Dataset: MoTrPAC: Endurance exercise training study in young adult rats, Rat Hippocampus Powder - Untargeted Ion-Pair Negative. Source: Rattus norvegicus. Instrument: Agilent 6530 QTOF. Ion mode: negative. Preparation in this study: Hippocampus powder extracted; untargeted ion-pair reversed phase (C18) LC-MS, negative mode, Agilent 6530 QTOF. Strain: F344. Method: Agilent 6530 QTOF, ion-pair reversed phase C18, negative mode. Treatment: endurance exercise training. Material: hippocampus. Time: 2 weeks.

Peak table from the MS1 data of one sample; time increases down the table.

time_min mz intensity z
6.83 1174.166 3.8e3 -
6.83 905.132 3.1e3 1
6.83 986.190 3.0e3 1
6.83 1099.126 2.7e3 -
6.83 1170.161 2.7e3 1
6.83 831.133 2.0e3 -
6.83 580.120 1.6e3 -
6.83 843.091 1.5e3 -
6.83 620.033 1.4e3 -
6.83 863.074 1.3e3 -
6.83 324.088 1.1e3 -
6.83 1155.191 9.2e2 -
6.84 1062.184 3.9e3 1
6.84 1114.237 3.7e3 1
6.84 1130.202 2.9e3 1
6.84 406.003 2.8e3 -
6.84 841.093 2.5e3 -
6.84 749.086 2.2e3 -
6.84 1183.271 1.9e3 -
6.84 1190.261 1.5e3 2
6.84 1103.748 1.5e3 2
6.84 667.078 1.4e3 -
6.84 1092.250 1.4e3 1
6.84 666.076 1.2e3 -
6.84 735.055 1.2e3 -
6.86 1170.782 3.3e3 2
6.86 920.244 2.1e3 1
6.86 1000.143 2.1e3 -
6.86 735.119 2.0e3 -
6.86 1181.774 1.4e3 -
6.86 740.040 1.0e3 -
6.86 1150.173 8.9e2 -
6.88 1073.785 3.0e3 2
6.88 1122.772 2.9e3 2
6.88 1084.777 2.1e3 2
6.88 254.078 1.9e3 -
6.88 639.143 1.7e3 -
6.88 1163.733 1.1e3 -
6.89 498.104 3.9e3 1
6.89 1040.201 2.8e3 1
6.89 191.021 2.8e3 -
6.89 1133.760 1.9e3 2
6.89 128.036 1.9e3 -
6.89 1189.761 1.6e3 1
6.89 1092.759 1.4e3 2
6.89 129.020 1.3e3 -
6.89 1178.769 1.3e3 2
6.89 739.040 1.3e3 -
6.91 404.052 4.0e3 -
6.91 671.076 3.7e3 -
6.91 734.122 2.4e3 -
6.91 1054.217 1.8e3 -
6.91 1140.773 1.7e3 2
6.91 314.064 1.6e3 -
6.91 288.067 1.5e3 -
6.91 1130.279 1.4e3 -
6.91 621.149 1.2e3 -
6.91 1151.752 1.2e3 2
6.91 407.006 1.0e3 -
6.93 166.019 3.2e3 -
6.93 1037.197 2.5e3 1
6.93 1078.181 1.9e3 -
6.93 942.132 1.9e3 1
6.93 1189.202 1.3e3 -
6.93 1140.221 8.8e2 -
6.93 508.100 8.7e2 -
6.94 552.043 3.9e3 -
6.94 476.076 3.6e3 -
6.94 998.144 3.5e3 1
6.94 612.063 2.8e3 -
6.94 1092.167 2.5e3 -
6.94 1070.184 1.8e3 -
6.94 143.046 1.8e3 -
6.94 875.089 1.8e3 -
6.94 473.989 1.6e3 -
6.94 936.196 1.6e3 -
6.94 325.991 1.4e3 -
6.94 935.109 1.3e3 -
6.94 361.997 1.2e3 -
6.94 1064.178 1.2e3 -
6.94 731.116 9.5e2 -
6.94 338.066 8.8e2 -
6.96 1098.179 3.2e3 1
6.96 680.001 2.4e3 -
6.96 957.095 2.0e3 -
6.96 448.110 2.0e3 -
6.96 746.039 1.8e3 -
6.96 595.203 1.5e3 -
6.96 1135.113 1.2e3 -
6.96 995.054 1.1e3 -
6.96 650.017 1.0e3 -
6.96 628.029 8.7e2 -
6.98 903.093 3.8e3 1
6.98 941.129 3.3e3 -
6.98 617.185 3.3e3 -
6.98 210.911 2.4e3 -
6.98 538.025 2.3e3 -
6.98 1188.190 1.9e3 -
6.98 753.179 1.8e3 -
6.98 1113.059 1.5e3 -
6.98 667.130 1.5e3 -
6.98 316.097 1.5e3 -
6.98 1132.120 1.4e3 -
6.98 883.057 1.4e3 -
6.98 629.115 1.3e3 -
6.98 1196.155 1.3e3 1
6.98 791.990 1.1e3 -
6.98 611.145 1.1e3 -
6.98 915.045 1.1e3 -
6.98 522.054 1.0e3 -
6.98 596.900 1.0e3 -
6.99 867.092 4.0e3 1
6.99 568.009 3.6e3 -
6.99 446.097 3.4e3 -
6.99 1015.085 3.2e3 1
6.99 785.083 2.8e3 -
6.99 456.017 2.7e3 -
6.99 730.110 2.3e3 -
6.99 96.970 2.0e3 -
6.99 813.973 1.8e3 -
6.99 1031.046 1.7e3 -
6.99 819.995 1.7e3 -
6.99 178.884 1.6e3 -
6.99 919.057 1.6e3 -
6.99 356.952 1.6e3 -
6.99 979.084 1.6e3 -
6.99 701.985 1.4e3 -
6.99 947.948 1.3e3 -
6.99 1175.178 1.2e3 -
6.99 937.028 1.2e3 1
6.99 803.054 1.2e3 -
6.99 864.083 1.1e3 -
6.99 963.110 1.1e3 -
6.99 484.912 1.1e3 -
6.99 719.953 1.1e3 -
6.99 880.016 1.1e3 -
6.99 806.054 9.9e2 -
6.99 557.300 9.1e2 -
7.01 755.101 3.1e3 1
7.01 865.157 2.5e3 1
7.01 791.099 2.2e3 -
7.01 589.991 2.1e3 -
7.01 1149.060 2.1e3 -
7.01 672.001 2.0e3 -
7.01 1009.065 1.7e3 -
7.01 805.979 1.6e3 -
7.01 1075.103 1.6e3 -
7.01 1069.082 1.3e3 -
7.01 1059.174 1.2e3 -
7.01 783.992 1.1e3 -
7.01 691.062 1.1e3 -
7.01 1135.043 1.1e3 -
7.01 835.958 1.0e3 -
7.01 665.984 9.4e2 -
7.01 1134.113 8.7e2 -
7.03 1001.068 2.4e3 -
7.03 634.047 1.9e3 -
7.03 1114.150 1.9e3 -
7.03 1051.946 1.8e3 -
7.03 560.008 1.6e3 -
7.03 1037.068 1.5e3 1
7.03 692.053 1.5e3 -
7.03 607.964 1.4e3 -
7.03 889.075 1.4e3 -
7.03 498.058 1.2e3 -
7.03 378.935 1.2e3 -
7.03 887.143 1.2e3 -
7.03 939.954 1.2e3 -
7.03 1021.118 1.2e3 -
7.03 804.044 1.1e3 1
7.03 350.041 1.0e3 -
7.03 222.978 1.0e3 -
7.03 1023.047 1.0e3 -
7.03 807.066 9.7e2 -
7.03 1165.024 9.6e2 -
7.03 1091.067 9.4e2 -
7.03 410.060 9.3e2 -
7.03 933.935 9.3e2 -
7.03 618.882 8.5e2 -
7.04 550.111 3.7e3 1
7.04 558.078 3.6e3 -
7.04 708.002 2.2e3 -
7.04 841.973 1.3e3 -
7.04 984.002 1.3e3 -
7.04 879.176 1.2e3 -
7.04 693.982 9.4e2 -
7.04 723.966 9.3e2 -
7.06 229.012 3.2e3 -
7.06 244.961 1.3e3 -
7.06 459.031 8.9e2 -
7.08 110.986 2.5e3 -
7.09 1037.928 1.6e3 -
7.09 243.028 1.3e3 -
7.09 474.980 1.3e3 -
7.13 347.103 2.6e3 -
7.13 991.166 2.3e3 -
7.13 672.259 1.9e3 -
7.13 178.885 1.5e3 -
7.13 1050.004 9.1e2 -
7.14 1010.211 3.2e3 -
